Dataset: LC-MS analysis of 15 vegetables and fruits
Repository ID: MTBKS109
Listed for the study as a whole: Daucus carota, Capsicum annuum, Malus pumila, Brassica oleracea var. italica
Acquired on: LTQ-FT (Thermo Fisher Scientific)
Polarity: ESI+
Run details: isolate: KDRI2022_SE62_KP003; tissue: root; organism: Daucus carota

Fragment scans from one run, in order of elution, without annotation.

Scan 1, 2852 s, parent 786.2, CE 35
606.0 100
768.0 53
468.1 45
339.1 43
341.1 36
309.1 30
308.1 28
657.0 17
323.2 11
531.1 11

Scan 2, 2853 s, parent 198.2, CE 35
82.8 100
97.0 92
121.0 60
107.0 59
94.9 57
80.9 47
111.0 40
68.9 36
113.9 36
92.9 35

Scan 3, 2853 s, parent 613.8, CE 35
595.2 100
596.3 54
569.5 38
355.9 34
467.3 33
593.0 27
570.3 26
567.9 21
511.4 16
366.1 16

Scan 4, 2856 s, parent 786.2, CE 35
606.0 100
767.9 59
468.1 52
341.1 41
339.2 27
308.2 23
309.1 22
657.2 10
460.6 10
476.7 7

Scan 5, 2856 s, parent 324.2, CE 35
268.1 100
212.1 3

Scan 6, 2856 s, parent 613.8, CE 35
569.3 100
577.0 99
539.1 90
491.5 88
596.5 81
538.3 77
477.1 77
283.3 60
605.2 60
306.9 50

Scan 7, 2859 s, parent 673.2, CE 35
655.1 100
637.5 78
511.4 67
606.5 63
478.4 54
490.4 39
629.2 38
493.0 36
563.4 36
653.1 31

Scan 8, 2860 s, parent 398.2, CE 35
380.1 100
293.1 8
362.1 7
275.2 5
195.0 2

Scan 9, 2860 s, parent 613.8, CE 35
595.1 100
567.3 50
379.5 35
564.5 34
365.2 31
499.2 28
596.5 24
568.9 23
503.8 22
604.3 21

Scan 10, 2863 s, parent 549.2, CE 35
531.1 100
513.2 35
433.2 26
503.3 23
343.1 18
499.3 12
501.1 11
459.2 11
425.1 9
505.4 7

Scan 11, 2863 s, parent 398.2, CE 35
380.1 100
362.2 8
293.1 8
275.1 7
195.0 3
381.1 2

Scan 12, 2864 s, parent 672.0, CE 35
653.9 100
595.2 98
485.3 76
631.3 46
657.3 38
643.5 34
627.8 32
477.6 32
596.3 30
610.1 23
